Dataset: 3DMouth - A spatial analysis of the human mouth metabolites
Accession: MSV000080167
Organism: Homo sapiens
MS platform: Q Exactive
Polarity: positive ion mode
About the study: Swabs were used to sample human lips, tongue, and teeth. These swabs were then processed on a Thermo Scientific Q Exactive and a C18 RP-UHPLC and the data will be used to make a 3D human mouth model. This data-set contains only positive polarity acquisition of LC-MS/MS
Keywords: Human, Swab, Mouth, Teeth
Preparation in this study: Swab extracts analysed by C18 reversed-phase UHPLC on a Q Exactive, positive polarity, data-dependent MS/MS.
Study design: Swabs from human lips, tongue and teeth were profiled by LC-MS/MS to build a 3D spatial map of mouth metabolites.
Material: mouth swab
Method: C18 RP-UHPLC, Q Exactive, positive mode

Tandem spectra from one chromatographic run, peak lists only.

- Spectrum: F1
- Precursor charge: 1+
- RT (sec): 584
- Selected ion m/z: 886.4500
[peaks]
103.0757/100.0; 147.1014/24.3; 239.0947/14.4; 147.0470/10.2; 299.0612/9.6; 167.0553/7.0; 89.0601/5.5; 91.0578/5.2; 104.0790/4.9; 237.0788/4.4;
191.0733/4.1; 133.0860/4.0; 886.4498/3.9; 225.0426/3.8; 87.0445/3.7; 115.0756/3.5; 95.0163/3.4; 240.0955/2.8; 117.0912/2.7; 221.0845/2.6;
195.0502/2.5; 285.0094/2.5
$$$$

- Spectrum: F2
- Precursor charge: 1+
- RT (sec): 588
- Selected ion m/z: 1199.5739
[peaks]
1199.5708/100.0; 103.0757/64.1; 147.1015/16.2; 89.0603/5.9; 104.0791/4.9; 87.0454/3.0; 147.0489/3.0; 95.0173/2.8; 225.0462/2.3; 133.0874/2.3;
91.0584/1.3
$$$$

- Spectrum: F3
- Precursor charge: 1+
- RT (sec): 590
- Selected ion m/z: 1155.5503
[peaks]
1155.5448/100.0; 103.0757/83.2; 147.1035/17.4; 89.0602/4.5; 104.0792/4.5; 147.0473/4.2; 225.0431/3.9; 95.0174/3.4; 87.0455/3.0; 133.0876/2.9;
91.0587/2.4; 167.0569/1.9; 299.0637/1.7
$$$$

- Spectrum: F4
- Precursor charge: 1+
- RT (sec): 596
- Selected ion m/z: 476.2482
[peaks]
155.0701/100.0; 433.2063/71.2; 173.0832/21.8; 217.1069/21.5; 434.2106/19.3; 389.1872/15.8; 111.0456/12.4; 83.0505/5.1; 156.0757/4.7; 345.1587/2.7;
181.9672/2.5; 368.1231/2.4; 151.0993/2.4; 155.1560/2.2
$$$$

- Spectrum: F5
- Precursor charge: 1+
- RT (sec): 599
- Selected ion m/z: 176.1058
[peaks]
135.0790/100.0; 176.1056/67.9; 134.0713/49.3; 82.0531/35.9; 95.0608/21.8; 94.0530/16.1; 108.0685/10.1; 161.0820/9.6; 136.0854/8.9; 93.0452/7.4;
153.0895/7.1; 120.0557/6.4; 136.0741/5.2; 137.0820/4.2; 83.0609/3.8; 122.0714/3.6; 149.0821/3.6; 110.0716/3.4; 96.0686/3.0; 148.0867/2.9;
109.0768/2.6; 81.0452/2.4
$$$$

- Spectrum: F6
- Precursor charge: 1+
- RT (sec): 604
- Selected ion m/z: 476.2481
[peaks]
155.0701/100.0; 433.2067/55.4; 217.1071/22.1; 173.0836/19.4; 434.2195/13.2; 111.0457/12.8; 389.1882/10.3; 156.0755/4.3; 127.0767/3.6; 83.0502/3.4;
345.1596/3.3; 101.0607/3.1; 199.0974/2.5; 254.9471/2.2; 95.8687/2.2
$$$$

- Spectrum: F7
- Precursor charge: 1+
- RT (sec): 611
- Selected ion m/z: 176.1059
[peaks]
135.0790/100.0; 176.1057/67.9; 134.0713/47.7; 82.0531/32.0; 95.0608/19.2; 94.0530/14.5; 136.0854/9.3; 108.0684/8.8; 161.0819/8.0; 153.0895/7.3;
93.0452/6.8; 120.0557/5.8; 136.0740/5.7; 137.0819/4.3; 149.0821/3.9; 110.0716/3.8; 122.0714/3.6; 83.0609/3.4; 109.0767/2.8; 148.0868/2.8;
107.0607/2.5; 96.0686/2.3
$$$$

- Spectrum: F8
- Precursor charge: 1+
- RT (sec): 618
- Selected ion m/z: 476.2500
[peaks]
155.0701/100.0; 433.2065/72.9; 173.0833/24.0; 217.1104/20.3; 434.2094/17.9; 389.1887/14.6; 111.0457/11.7; 156.0751/5.0; 469.4828/2.5; 218.1124/2.4;
110.0734/2.4; 129.0558/2.4; 159.8799/2.4; 87.0453/2.4; 229.8860/2.4; 90.9780/2.3; 101.0614/2.3; 225.1341/2.1
$$$$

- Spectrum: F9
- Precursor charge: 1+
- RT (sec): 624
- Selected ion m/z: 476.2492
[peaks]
155.0703/100.0; 433.2071/69.9; 173.0809/23.5; 217.1107/23.0; 434.2094/20.8; 111.0455/13.2; 389.1873/9.6; 156.0746/7.3; 261.1368/4.7; 83.0505/4.5;
129.0561/2.6; 404.1682/2.5
$$$$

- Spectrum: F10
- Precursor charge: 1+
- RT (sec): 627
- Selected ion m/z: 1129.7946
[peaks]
1129.7939/100.0; 103.0757/98.5; 147.1034/19.4; 89.0612/9.5; 147.0491/5.5; 225.0462/5.3; 133.0874/5.2; 95.0173/4.4; 104.0802/4.1; 87.0453/3.9;
269.2505/3.6; 91.0587/3.6; 117.0923/2.9; 255.2341/2.6; 299.0645/2.2
$$$$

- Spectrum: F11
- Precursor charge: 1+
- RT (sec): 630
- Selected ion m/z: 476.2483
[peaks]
155.0702/100.0; 433.2061/63.8; 173.0809/22.4; 434.2122/19.3; 217.1073/19.1; 111.0457/10.4; 389.1876/9.6; 261.1352/3.6; 127.0767/3.5; 345.1604/3.4;
156.0752/3.4; 129.0559/2.7; 151.0995/2.5; 112.0881/2.4; 89.0613/2.3; 111.0388/2.1
$$$$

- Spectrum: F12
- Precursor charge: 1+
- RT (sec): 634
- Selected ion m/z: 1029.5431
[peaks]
103.0757/100.0; 309.2784/42.7; 147.1035/17.4; 89.0602/11.9; 133.0859/7.2; 95.0173/6.0; 147.0490/5.5; 104.0802/5.4; 87.0455/5.0; 299.0658/4.0;
225.0463/4.0; 91.0587/3.7; 447.3548/3.3; 291.2361/2.9; 247.2089/2.8; 167.0579/2.8; 117.0925/2.6; 309.2458/2.5; 407.2318/2.4; 85.1026/2.3;
227.0248/2.1
$$$$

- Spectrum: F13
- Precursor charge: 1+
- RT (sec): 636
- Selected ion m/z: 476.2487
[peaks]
155.0702/100.0; 433.2064/58.3; 173.0813/24.6; 217.1072/19.4; 434.2116/17.7; 389.1881/11.9; 111.0455/11.4; 156.0753/3.8; 129.0553/3.5; 127.0765/3.1;
83.0503/3.0; 319.9676/2.6; 199.0988/2.6; 112.0883/2.4
$$$$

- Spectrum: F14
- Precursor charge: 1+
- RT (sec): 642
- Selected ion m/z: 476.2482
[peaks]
155.0724/100.0; 433.2060/75.6; 173.0807/29.7; 217.1073/26.9; 434.2181/15.4; 111.0455/13.5; 389.1887/10.9; 83.0501/5.5; 156.0749/5.4; 127.0765/4.5;
390.1874/3.9; 151.0994/3.7; 345.1613/3.4; 261.1371/3.3; 251.9858/3.0; 358.2995/2.6; 156.0633/2.6; 84.1160/2.5; 168.0818/2.5; 113.0616/2.4
$$$$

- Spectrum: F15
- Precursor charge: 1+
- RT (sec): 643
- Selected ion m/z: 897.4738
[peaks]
103.0757/100.0; 147.1014/19.6; 309.2784/12.4; 89.0603/9.3; 104.0802/6.1; 225.0428/5.7; 133.0876/5.2; 95.0164/4.7; 87.0447/4.1; 147.0472/4.0;
299.0613/3.7; 91.0578/3.5; 451.2581/3.2; 117.0927/2.6; 495.2866/2.5; 195.0529/2.5; 227.0254/2.2; 167.0576/2.2; 363.2056/2.1; 447.3531/2.1;
359.0332/2.1; 237.0822/2.0
$$$$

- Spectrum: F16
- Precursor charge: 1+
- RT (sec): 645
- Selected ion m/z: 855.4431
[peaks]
103.0757/100.0; 147.1035/19.8; 89.0604/6.2; 309.2841/5.8; 95.0174/5.8; 855.4390/5.7; 299.0669/5.1; 225.0466/5.0; 147.0490/4.8; 91.0587/4.3;
319.1774/4.1; 133.0874/4.1; 87.0455/3.5; 363.2051/3.3; 104.0800/3.2
$$$$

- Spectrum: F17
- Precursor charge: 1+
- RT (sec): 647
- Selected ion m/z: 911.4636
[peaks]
103.0757/100.0; 147.1016/18.9; 225.0466/6.3; 89.0611/5.9; 133.0876/5.4; 885.0580/5.4; 95.0172/5.1; 104.0800/5.0; 87.0455/4.9; 147.0487/4.8;
451.2590/4.6; 495.2835/3.8; 363.2030/2.7; 407.2311/2.5; 91.0585/2.5; 539.3128/2.5; 299.0654/2.3; 167.0569/2.3; 857.4345/2.1; 899.1141/2.1
$$$$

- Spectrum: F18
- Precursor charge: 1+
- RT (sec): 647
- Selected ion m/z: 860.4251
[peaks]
103.0757/100.0; 147.1017/17.9; 89.0611/8.5; 407.2336/5.8; 95.0171/5.5; 451.2570/3.3; 104.0803/3.2; 87.0452/3.0; 147.0487/3.0; 828.4255/2.8;
133.0872/2.7; 447.3516/2.6; 319.1768/2.5; 363.2023/2.5; 117.0919/2.5; 838.7585/2.4; 837.5720/2.2; 167.0574/2.1; 495.2837/2.1
$$$$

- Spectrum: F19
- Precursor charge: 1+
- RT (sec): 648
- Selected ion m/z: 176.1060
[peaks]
135.0791/100.0; 176.1057/76.7; 134.0713/48.3; 82.0531/41.3; 95.0608/24.1; 136.0860/15.0; 94.0530/14.7; 135.0669/12.6; 161.0820/10.7; 108.0685/9.5;
136.0742/9.4; 93.0452/8.1; 120.0557/7.8; 153.0895/7.2; 110.0716/6.7; 137.0821/6.5; 149.0822/6.3; 122.0714/5.8; 83.0610/4.6; 109.0766/3.8;
137.0946/3.3; 148.0867/3.3
$$$$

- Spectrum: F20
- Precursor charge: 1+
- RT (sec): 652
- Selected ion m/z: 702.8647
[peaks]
226.9554/100.0; 158.9665/54.2; 90.9783/45.2; 103.0770/18.7; 255.2320/17.8; 294.9389/13.7; 309.2793/12.8; 362.9332/11.9; 226.9305/8.5; 89.0610/6.6;
184.0759/3.8; 430.9195/3.0; 227.9576/3.0; 147.1027/2.5; 550.6432/2.3
$$$$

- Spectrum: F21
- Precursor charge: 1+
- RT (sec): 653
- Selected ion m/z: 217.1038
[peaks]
80.9484/100.0; 155.0701/77.3; 173.0808/57.3; 111.0443/43.7; 82.9455/39.6; 90.9771/39.4; 153.9367/23.4; 129.0549/16.0; 175.0974/15.0; 83.0505/12.0;
101.0601/10.6; 156.0757/9.8; 176.0929/9.4; 199.0963/9.4; 110.0727/8.7; 149.0838/7.0; 174.0867/6.9; 134.0728/6.7; 136.0885/5.8; 89.0611/5.7;
177.1159/5.5; 135.9280/5.5
$$$$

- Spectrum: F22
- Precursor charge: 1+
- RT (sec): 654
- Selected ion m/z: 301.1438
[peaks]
269.8970/100.0; 297.8920/56.5; 239.8903/44.7; 209.8794/34.1; 151.9426/31.4; 80.9491/12.7; 184.8911/11.4; 82.9459/10.9; 236.8986/10.8; 162.9084/10.6;
239.8684/10.2; 213.9105/9.4; 287.9127/9.0; 237.8969/9.0; 257.9005/8.4; 90.9777/8.0; 151.9314/7.4; 229.9049/6.5; 155.0717/6.4; 179.8875/6.2;
88.0769/6.2; 270.9042/5.8
$$$$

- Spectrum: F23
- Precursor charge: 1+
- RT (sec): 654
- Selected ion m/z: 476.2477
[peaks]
155.0701/100.0; 433.2064/34.2; 173.0807/29.9; 80.9492/20.7; 217.1094/19.3; 389.1877/18.3; 90.9775/7.8; 111.0453/5.6; 251.7411/5.3; 158.9663/5.2;
82.9461/4.1
$$$$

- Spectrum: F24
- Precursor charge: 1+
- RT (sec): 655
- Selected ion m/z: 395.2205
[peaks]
331.1783/100.0; 349.1877/97.7; 189.0055/80.6; 174.9926/54.5; 173.0111/43.8; 116.9736/40.8; 177.0083/38.3; 330.8252/37.5; 332.8217/31.4; 158.9969/31.3;
367.2061/29.9; 333.1799/27.7; 209.0858/24.6; 261.8972/24.3; 187.0283/23.4; 203.0238/21.9; 116.9857/20.0; 351.1914/15.1; 191.0035/13.6; 332.1841/13.3;
350.8347/13.3; 348.8370/13.0
$$$$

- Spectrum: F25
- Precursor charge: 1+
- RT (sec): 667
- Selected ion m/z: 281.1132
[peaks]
219.0763/100.0; 231.8994/69.6; 84.9602/49.2; 236.8782/49.1; 259.8942/47.5; 237.0867/39.8; 89.0611/33.1; 208.8833/31.6; 234.9609/29.1; 107.0719/28.3;
241.8878/27.7; 193.0970/26.1; 216.9505/19.5; 175.0526/15.6; 220.0795/15.1; 232.9154/12.0; 102.9717/11.6; 214.9052/11.6; 213.8916/10.4; 147.0572/9.4;
249.9146/8.9; 226.8973/8.8
$$$$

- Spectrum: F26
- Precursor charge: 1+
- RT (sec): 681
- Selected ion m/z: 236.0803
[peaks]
213.9225/100.0; 236.0804/25.7; 201.9226/21.8; 203.9416/21.2; 155.0702/21.1; 169.9328/18.1; 231.9332/17.5; 183.9120/15.8; 219.9330/10.2; 163.0299/7.9;
113.9642/7.0; 214.9270/6.6; 131.9760/5.5; 185.9303/5.4; 84.9610/4.9; 214.0886/4.6; 181.0412/4.5; 193.1000/4.3; 181.0652/4.3; 226.8961/4.0;
111.0454/3.9; 155.9767/2.4
$$$$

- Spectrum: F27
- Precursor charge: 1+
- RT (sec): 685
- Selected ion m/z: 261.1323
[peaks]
155.0702/100.0; 237.9078/54.2; 261.1311/51.7; 84.9610/31.0; 256.8872/27.9; 224.8978/25.7; 173.0816/24.0; 111.0456/18.8; 256.8547/18.4; 206.8913/15.6;
255.9231/15.6; 226.8961/12.8; 237.8854/6.3; 149.0251/6.0; 238.8809/6.0; 129.0558/5.7; 102.9717/5.0; 83.0507/4.8; 156.0749/4.7; 199.8927/4.5;
113.9653/4.3; 251.8873/4.2
$$$$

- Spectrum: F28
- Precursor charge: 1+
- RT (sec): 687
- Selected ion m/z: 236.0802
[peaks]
213.9225/100.0; 236.0805/25.6; 169.9328/22.0; 201.9228/21.9; 203.9384/19.5; 183.9147/17.3; 231.9369/16.6; 155.0701/15.4; 214.0888/9.5; 219.9366/9.2;
214.9265/7.6; 163.0301/7.0; 185.9305/5.0; 173.0828/4.6; 84.9609/4.2; 115.9655/4.0; 113.9645/3.3; 193.0992/2.0
$$$$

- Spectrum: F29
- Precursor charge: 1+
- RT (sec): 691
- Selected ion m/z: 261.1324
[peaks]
155.0723/100.0; 261.1314/65.9; 237.9080/37.4; 173.0807/33.0; 84.9610/26.0; 111.0456/18.6; 256.8539/14.0; 256.8887/13.1; 156.0747/7.5; 255.9218/7.2;
113.9649/6.8; 224.9015/6.5; 217.1085/6.1; 149.0246/5.5; 206.8905/4.6; 83.0502/4.6; 129.0556/4.3; 256.9424/4.2; 155.9770/3.9; 226.8968/3.8;
156.0574/3.2; 111.0388/3.1
$$$$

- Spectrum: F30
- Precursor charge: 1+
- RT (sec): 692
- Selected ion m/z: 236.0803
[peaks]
213.9225/100.0; 236.0804/28.2; 201.9258/23.5; 169.9329/23.3; 183.9121/21.1; 155.0724/19.6; 231.9328/19.1; 203.9414/16.0; 219.9369/10.7; 214.9231/8.8;
163.0278/8.4; 214.0891/6.3; 185.9306/4.8; 84.9611/3.8; 113.9653/3.4; 193.0996/3.2; 173.0819/2.2; 90.9781/2.1
$$$$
